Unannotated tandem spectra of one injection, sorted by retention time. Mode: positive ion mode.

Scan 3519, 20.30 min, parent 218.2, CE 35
```text
  87.1/5
  88.1/7
  114.1/5
  115.1/9
  116.1/8
  117.1/5
  130.3/5
  131.2/6
  141.1/5
  142.1/5
  158.2/34
  159.1/79
  160.1/89
  161.2/20
  175.2/49
  176.2/100
  177.2/74
  178.2/13
  183.2/5
  184.3/8
  189.8/7
  191.0/6
  191.7/11
  198.3/4
  199.3/4
  201.3/8
  202.2/7
  203.2/5
```

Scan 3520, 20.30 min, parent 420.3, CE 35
```text
  207.2/7
  218.5/7
  219.2/24
  220.2/29
  221.3/20
  237.3/14
  238.2/11
  311.2/7
  312.6/24
  313.6/16
  314.4/16
  328.7/8
  329.3/10
  330.0/14
  338.6/12
  339.5/8
  358.2/45
  359.3/100
  360.4/9
  376.5/9
  377.3/15
  378.3/11
  386.3/8
  403.7/22
  404.4/34
  405.1/9
  412.6/10
  413.4/11
```

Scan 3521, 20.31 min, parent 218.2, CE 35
```text
  87.0/5
  88.1/3
  114.1/4
  115.2/6
  116.1/4
  129.2/3
  130.1/4
  131.2/3
  140.2/4
  141.2/4
  157.3/6
  158.2/66
  159.1/66
  160.2/17
  175.2/100
  176.2/59
  177.2/6
  183.2/9
  190.3/8
  191.3/3
  198.4/4
  201.2/13
  207.2/4
  209.9/4
```

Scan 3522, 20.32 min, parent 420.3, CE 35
```text
  218.2/34
  219.3/43
  220.2/28
  221.4/11
  236.0/31
  237.1/14
  238.2/10
  311.5/10
  312.6/9
  313.5/13
  314.5/7
  328.2/8
  328.8/13
  337.1/13
  338.1/10
  350.1/6
  357.2/16
  358.3/100
  368.2/7
  376.2/17
  385.3/10
  389.3/7
  402.7/13
  403.4/28
  404.1/9
  404.9/7
  411.7/10
  412.5/10
```

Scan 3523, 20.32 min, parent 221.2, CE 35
```text
  87.1/4
  88.0/5
  116.2/5
  117.1/4
  131.2/4
  132.1/4
  142.1/5
  159.3/7
  160.2/84
  161.1/27
  162.0/7
  163.1/5
  175.2/5
  177.1/100
  178.3/19
  183.4/5
  184.3/15
  185.2/8
  189.8/5
  191.0/10
  191.8/15
  193.0/9
  198.9/3
  200.0/4
  203.1/13
  212.0/14
  212.7/3
```

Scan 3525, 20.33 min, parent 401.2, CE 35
```text
  143.2/8
  144.1/10
  145.1/6
  172.1/7
  173.2/5
  189.2/8
  190.2/38
  191.2/33
  192.1/16
  199.1/6
  200.3/4
  216.2/17
  217.2/34
  218.1/24
  219.1/8
  233.5/7
  234.2/51
  235.1/100
  236.1/73
  237.1/22
  356.3/6
  357.1/18
  358.0/9
  381.6/4
  384.1/12
  385.2/16
  386.2/5
  393.6/5
```

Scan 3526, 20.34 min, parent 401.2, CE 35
```text
  171.1/19
  172.1/21
  173.1/13
  188.4/16
  189.1/52
  190.1/100
  191.1/65
  192.2/20
  217.2/10
  233.6/20
  234.3/29
  235.1/33
  236.1/10
  255.2/12
  291.1/7
  292.2/10
  292.9/15
  356.0/36
  357.0/51
  368.5/12
  369.3/13
  370.2/9
  379.4/11
  382.3/8
  383.4/39
  384.3/58
  385.3/30
  393.0/14
```

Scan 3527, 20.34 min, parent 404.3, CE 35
```text
  126.2/5
  127.1/4
  144.2/5
  145.2/5
  155.3/5
  172.0/5
  173.1/23
  174.2/19
  175.2/4
  190.1/23
  191.1/100
  192.1/61
  193.2/14
  236.0/9
  237.2/8
  341.3/4
  354.6/6
  357.9/20
  359.0/34
  360.3/5
  369.1/4
  371.2/5
  372.2/8
  372.9/5
  385.4/9
  386.2/16
  387.2/7
  394.4/4
```

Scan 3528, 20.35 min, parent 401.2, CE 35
```text
  143.2/15
  171.1/11
  172.2/12
  188.1/35
  189.1/60
  190.1/66
  191.2/36
  192.1/10
  215.1/13
  216.1/17
  217.1/18
  233.2/56
  234.1/51
  235.1/43
  292.0/44
  292.9/13
  351.4/10
  355.1/29
  356.1/34
  365.1/15
  367.4/11
  368.4/19
  369.4/41
  382.4/50
  383.4/100
  384.7/21
  385.3/18
  392.0/28
```

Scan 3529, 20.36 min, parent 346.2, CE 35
```text
  108.0/3
  132.0/3
  238.2/7
  239.1/26
  256.2/9
  257.0/21
  295.1/23
  303.2/3
  311.0/6
  312.4/54
  313.1/100
  330.2/5
```

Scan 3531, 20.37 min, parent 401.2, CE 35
```text
  114.2/3
  143.1/6
  144.1/9
  145.2/6
  172.1/4
  173.1/4
  189.1/6
  190.1/15
  191.1/16
  192.1/8
  199.4/4
  200.3/4
  216.1/18
  217.1/33
  218.1/22
  219.2/7
  234.1/52
  235.1/100
  236.1/64
  237.0/16
  356.3/6
  357.2/7
  358.1/6
  383.4/5
  384.3/8
  385.1/7
  386.1/5
```

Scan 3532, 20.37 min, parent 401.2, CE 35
```text
  143.2/13
  144.2/14
  171.2/20
  172.2/21
  173.2/17
  188.3/12
  189.0/55
  190.1/100
  191.1/76
  192.2/23
  216.1/18
  217.0/17
  218.2/14
  233.1/18
  234.1/64
  235.2/65
  236.1/25
  237.0/16
  292.4/12
  356.1/59
  357.1/70
  369.2/23
  370.3/28
  383.4/39
  384.2/58
  385.1/39
  386.1/16
  393.1/34
```

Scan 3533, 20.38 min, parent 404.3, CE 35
```text
  144.1/4
  173.2/20
  174.2/15
  190.0/18
  191.1/100
  192.1/57
  193.2/17
  218.2/9
  219.3/4
  235.4/6
  236.1/13
  237.1/18
  341.2/12
  355.3/4
  357.3/4
  358.4/22
  359.2/29
  360.1/6
  368.2/4
  371.3/6
  372.3/5
  381.6/4
  385.7/13
  386.3/23
  387.4/15
  388.5/5
  395.0/12
  395.8/5
```

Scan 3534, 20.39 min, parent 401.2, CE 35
```text
  143.1/15
  144.2/20
  172.2/20
  188.1/25
  189.0/48
  190.2/38
  191.2/33
  215.0/25
  216.1/24
  217.3/37
  233.0/81
  234.1/73
  235.1/55
  236.1/25
  255.2/15
  355.4/42
  356.2/46
  365.3/18
  368.5/20
  369.3/83
  370.2/15
  381.3/14
  382.5/64
  383.2/100
  384.1/24
  385.0/38
  391.6/29
  392.4/14
```

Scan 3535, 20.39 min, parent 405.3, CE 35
```text
  145.2/7
  146.2/6
  174.1/27
  190.4/8
  191.2/9
  192.1/100
  193.2/26
  201.2/5
  218.9/14
  236.5/8
  237.1/29
  238.1/12
  343.2/8
  359.1/16
  360.1/47
  361.3/11
  364.1/5
  369.3/7
  370.1/6
  372.2/10
  373.2/18
  374.2/5
  376.4/5
  382.1/5
  387.3/54
  388.3/11
  395.9/22
  396.9/8
```

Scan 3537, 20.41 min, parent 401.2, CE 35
```text
  143.2/7
  144.2/10
  145.2/7
  172.2/4
  189.2/8
  190.2/14
  191.2/15
  192.2/4
  199.3/6
  200.3/5
  216.0/25
  217.1/41
  218.1/27
  219.2/8
  234.1/61
  235.1/100
  236.1/72
  237.1/20
  356.2/6
  357.1/13
  358.1/6
  369.3/4
  370.4/5
  383.4/4
  384.2/13
  385.3/18
  386.4/7
  387.4/4
```

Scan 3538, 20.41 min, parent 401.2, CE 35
```text
  143.2/9
  144.2/16
  171.1/12
  173.3/11
  189.1/16
  190.1/40
  191.1/25
  199.2/8
  216.1/9
  217.1/27
  218.1/10
  233.4/20
  234.3/72
  235.1/51
  236.1/32
  255.0/9
  318.0/14
  340.3/11
  356.0/29
  357.1/36
  358.1/9
  361.0/10
  369.4/24
  370.3/29
  383.1/17
  384.3/100
  385.3/39
  392.9/33
```

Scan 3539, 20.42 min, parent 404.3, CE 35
```text
  172.3/15
  173.2/26
  174.1/14
  190.3/40
  191.1/100
  192.1/76
  193.2/31
  218.2/29
  219.1/35
  235.3/29
  236.2/57
  237.1/53
  323.2/16
  341.2/51
  357.5/16
  358.2/38
  359.1/54
  360.2/22
  368.4/14
  371.4/24
  372.3/34
  381.0/21
  385.5/42
  386.2/100
  387.1/28
  388.6/21
  394.6/44
  395.5/38
```

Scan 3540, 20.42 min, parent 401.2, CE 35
```text
  189.0/10
  190.2/13
  197.5/6
  199.4/6
  215.2/9
  216.1/21
  232.2/9
  233.3/52
  234.2/43
  235.2/28
  236.2/7
  255.5/7
  339.5/7
  347.6/7
  355.2/34
  356.1/15
  357.3/7
  363.9/11
  365.2/9
  367.2/7
  368.3/11
  369.2/29
  382.4/18
  383.3/100
  384.3/28
  385.4/15
  391.7/31
  392.6/12
```

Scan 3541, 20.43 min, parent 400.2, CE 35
```text
  142.4/8
  214.2/9
  215.2/12
  216.2/17
  232.2/28
  233.1/50
  234.0/20
  235.0/9
  253.4/10
  254.2/12
  255.2/11
  294.2/9
  295.2/9
  336.9/13
  337.5/10
  353.5/13
  354.2/24
  355.2/34
  363.8/14
  365.0/11
  367.3/12
  368.2/22
  369.3/17
  382.1/100
  383.2/48
  384.5/9
  391.2/35
  391.9/12
```

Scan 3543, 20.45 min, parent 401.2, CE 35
```text
  144.2/10
  190.1/8
  191.1/13
  192.1/8
  216.2/16
  217.1/44
  218.1/32
  219.0/17
  233.5/17
  234.4/54
  235.1/100
  236.1/65
  237.1/21
  356.3/14
  357.2/24
  358.3/17
  361.0/15
  367.2/7
  370.3/7
  371.2/7
  383.4/12
  384.2/32
  385.2/42
  386.2/26
  387.4/7
  392.6/7
  393.4/10
  394.6/10
```

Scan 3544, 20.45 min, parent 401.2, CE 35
```text
  190.0/17
  191.2/10
  216.2/13
  217.1/14
  218.1/12
  234.1/54
  235.1/42
  236.1/13
  296.2/14
  339.2/21
  340.2/11
  356.1/47
  357.2/30
  358.5/14
  361.0/37
  366.2/21
  369.3/17
  370.3/38
  373.0/11
  373.9/10
  379.1/16
  381.5/19
  383.6/33
  384.4/100
  385.4/41
  386.3/14
  393.0/51
  393.8/10
```

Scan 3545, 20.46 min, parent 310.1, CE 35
```text
  175.1/4
  203.2/3
  264.0/28
  292.1/100
```

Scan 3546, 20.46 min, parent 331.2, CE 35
```text
  120.0/20
  150.1/7
  207.1/3
  267.1/16
  285.1/6
  286.2/66
  287.3/35
  295.2/21
  313.2/100
  314.2/4
```

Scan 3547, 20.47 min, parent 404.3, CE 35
```text
  144.2/10
  191.2/10
  192.3/10
  218.0/21
  219.1/21
  235.3/12
  236.3/35
  237.2/16
  238.2/10
  314.3/13
  341.1/25
  342.1/11
  345.3/9
  358.2/42
  359.1/41
  360.2/20
  363.0/23
  367.8/14
  368.7/16
  371.2/13
  372.1/19
  380.3/10
  383.1/21
  386.3/100
  387.1/44
  388.0/19
  394.5/15
  395.4/38
```

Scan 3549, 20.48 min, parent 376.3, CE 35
```text
  162.2/9
  162.9/60
  200.1/8
  201.1/11
  229.2/13
  230.3/7
  273.2/15
  274.0/48
  275.0/100
  313.2/8
  315.2/10
  317.2/14
  318.2/22
  319.3/18
  330.1/20
  331.1/22
  342.3/8
  343.2/14
  344.1/9
  345.2/9
  347.3/7
  354.7/8
  357.2/23
  358.2/20
  359.2/13
  360.1/7
  362.6/7
  366.9/8
```

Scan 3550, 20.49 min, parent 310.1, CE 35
```text
  175.1/3
  264.1/26
  292.1/100
```

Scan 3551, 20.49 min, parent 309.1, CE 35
```text
  175.2/4
  263.1/26
  291.1/100
```

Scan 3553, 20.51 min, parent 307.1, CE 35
```text
  175.2/4
  261.1/27
  289.1/100
```

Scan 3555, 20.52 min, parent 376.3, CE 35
```text
  162.8/81
  164.0/6
  168.0/4
  169.0/3
  223.9/5
  225.0/5
  229.0/5
  230.3/3
  273.3/13
  274.2/78
  275.0/100
  276.0/4
  318.1/4
  319.2/4
  329.9/15
  330.9/23
  342.2/4
  343.3/4
  344.2/5
  345.2/3
  347.4/4
  355.0/3
  357.0/8
  358.2/9
  366.0/4
```

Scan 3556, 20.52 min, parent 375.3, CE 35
```text
  162.3/9
  162.9/49
  223.8/5
  273.0/28
  274.1/100
  317.4/5
  328.5/4
  330.0/12
  342.2/4
  343.2/4
  357.3/13
```

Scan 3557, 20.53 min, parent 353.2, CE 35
```text
  185.2/45
  296.2/20
  297.2/100
  308.1/5
  311.3/6
  329.0/9
  335.2/8
```

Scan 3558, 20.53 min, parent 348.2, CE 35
```text
  107.1/20
  138.0/29
  162.2/6
  162.9/54
  191.2/4
  193.2/8
  225.1/6
  228.3/5
  239.1/5
  243.1/41
  256.2/4
  257.1/17
  274.3/9
  275.0/36
  285.1/4
  292.2/5
  303.2/3
  312.1/5
  313.0/6
  330.1/59
  331.0/100
```

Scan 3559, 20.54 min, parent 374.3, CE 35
```text
  107.1/6
  162.9/53
  167.1/4
  221.8/3
  223.0/6
  272.1/25
  273.1/100
  312.3/3
  316.3/5
  328.3/9
  329.2/10
  330.3/7
  341.2/7
  342.2/7
  356.1/17
  357.3/4
  364.9/10
```

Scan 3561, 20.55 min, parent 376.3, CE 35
```text
  162.8/78
  164.0/4
  169.0/7
  224.1/5
  225.0/3
  272.8/6
  274.0/61
  275.0/100
  276.0/4
  329.9/8
  331.0/12
  343.2/5
  344.3/4
  355.0/3
  357.2/8
  358.2/6
  359.3/5
```

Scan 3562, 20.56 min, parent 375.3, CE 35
```text
  162.9/51
  168.1/6
  223.9/4
  273.0/23
  274.0/100
  329.3/4
  330.0/11
  342.3/4
  343.3/5
  357.3/8
```

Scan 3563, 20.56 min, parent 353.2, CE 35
```text
  185.1/45
  296.2/5
  297.2/100
  311.2/4
  329.1/6
  335.1/4
```

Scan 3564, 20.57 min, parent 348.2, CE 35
```text
  107.0/14
  138.1/8
  162.3/3
  162.9/34
  243.0/10
  256.2/4
  257.1/20
  274.4/6
  275.0/26
  329.6/6
  330.8/100
```

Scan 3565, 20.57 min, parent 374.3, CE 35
```text
  107.1/7
  162.8/59
  167.1/4
  222.9/7
  272.1/30
  273.1/100
  328.2/5
  329.0/13
  330.3/8
  341.1/8
  342.1/16
  346.1/3
  355.6/6
  356.3/13
  357.4/8
  365.0/5
```

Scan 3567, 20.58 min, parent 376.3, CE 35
```text
  162.4/8
  163.0/65
  169.0/5
  224.0/4
  225.0/4
  274.1/60
  275.0/100
  330.0/12
  331.0/11
  342.3/4
  343.4/9
  344.3/7
  345.3/6
  357.2/7
  358.3/9
  359.3/4
```

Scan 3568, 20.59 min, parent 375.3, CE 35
```text
  107.0/4
  162.9/56
  168.1/4
  223.9/5
  273.0/30
  274.0/100
  328.9/7
  330.0/11
  342.2/10
  343.2/9
  357.2/9
```

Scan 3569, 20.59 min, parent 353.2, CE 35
```text
  185.1/40
  296.3/14
  297.3/100
  308.2/3
  311.3/5
  329.2/6
  335.1/8
```

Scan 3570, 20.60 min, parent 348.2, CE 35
```text
  107.1/16
  138.2/5
  162.4/6
  163.0/37
  223.9/4
  225.1/3
  239.1/6
  243.1/5
  256.0/8
  257.1/52
  274.4/15
  275.2/23
  303.1/4
  313.1/4
  329.6/10
  330.3/31
  330.9/100
```

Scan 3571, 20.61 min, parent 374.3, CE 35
```text
  107.0/6
  162.3/6
  162.9/46
  167.1/4
  222.8/7
  237.2/3
  271.9/16
  273.0/100
  311.2/5
  323.3/4
  328.8/15
  330.0/8
  333.0/4
  338.3/5
  341.1/27
  342.2/29
  351.9/4
  355.6/6
  356.3/22
  357.1/7
  358.5/3
  365.1/9
  366.0/3
```

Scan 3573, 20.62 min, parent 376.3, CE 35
```text
  162.4/16
  163.0/66
  163.9/8
  168.2/4
  169.1/7
  224.1/5
  225.0/7
  273.4/17
  274.2/66
  275.1/100
  313.2/5
  328.6/4
  329.5/6
  330.2/20
  331.1/10
  332.1/4
  339.3/6
  342.0/15
  343.2/24
  344.3/16
  345.2/8
  355.0/4
  357.1/8
  358.1/15
  359.2/7
  360.2/3
  367.0/3
  368.0/4
```

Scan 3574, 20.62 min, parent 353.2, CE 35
```text
  185.2/52
  296.2/34
  297.3/100
  307.2/3
  308.2/8
  311.3/10
  312.2/3
  328.5/4
  329.1/12
  334.6/4
  335.3/13
```

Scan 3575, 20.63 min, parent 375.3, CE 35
```text
  107.0/4
  150.2/3
  162.8/71
  223.8/5
  272.3/3
  273.2/43
  274.2/100
  287.3/4
  313.1/3
  315.1/6
  318.1/3
  328.6/7
  329.6/17
  330.4/5
  338.0/3
  339.1/6
  342.2/29
  343.3/25
  356.4/7
  357.2/28
  358.1/10
  365.8/4
  366.6/4
```

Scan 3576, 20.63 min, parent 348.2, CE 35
```text
  107.0/7
  162.9/23
  224.1/3
  238.4/4
  239.1/8
  243.1/8
  256.2/12
  257.0/81
  274.2/8
  275.1/16
  285.2/6
  303.2/6
  312.5/3
  329.7/11
  330.8/100
  339.2/4
```

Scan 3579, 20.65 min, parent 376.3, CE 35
```text
  162.9/63
  229.2/7
  238.3/6
  273.4/12
  274.3/71
  275.1/100
  287.3/12
  313.2/12
  316.3/7
  319.3/6
  329.6/9
  330.3/18
  331.3/18
  339.2/14
  340.2/12
  341.2/9
  342.1/26
  343.2/42
  344.2/42
  345.3/18
  346.9/7
  355.5/6
  357.2/39
  358.1/43
  359.1/41
  360.1/12
  365.8/7
  367.2/12
```

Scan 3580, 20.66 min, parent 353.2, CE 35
```text
  185.1/44
  186.1/4
  246.1/4
  247.1/3
  265.2/3
  279.1/6
  296.1/19
  297.3/100
  307.3/5
  308.2/27
  309.3/4
  310.6/4
  311.3/24
  312.3/8
  317.3/6
  321.4/4
  329.1/44
  330.1/14
  335.2/51
  336.4/6
  344.2/10
```

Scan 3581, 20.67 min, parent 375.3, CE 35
```text
  162.6/26
  163.2/31
  168.0/9
  272.7/12
  273.5/13
  274.2/100
  286.3/11
  311.2/9
  312.3/8
  313.3/8
  315.3/17
  319.4/10
  321.3/10
  329.5/10
  330.3/17
  331.3/14
  337.9/12
  339.1/28
  342.2/57
  343.2/50
  347.5/9
  350.4/11
  352.7/8
  356.7/30
  357.3/77
  358.2/24
  366.0/46
  367.0/9
```

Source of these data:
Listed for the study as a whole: Medicago truncatula, blank sample
Mass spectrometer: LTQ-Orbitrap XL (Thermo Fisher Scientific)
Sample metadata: treatment: 13C-labeled; organism: Medicago truncatula; tissue: shoot; cultivar: Jemalong A17
Title: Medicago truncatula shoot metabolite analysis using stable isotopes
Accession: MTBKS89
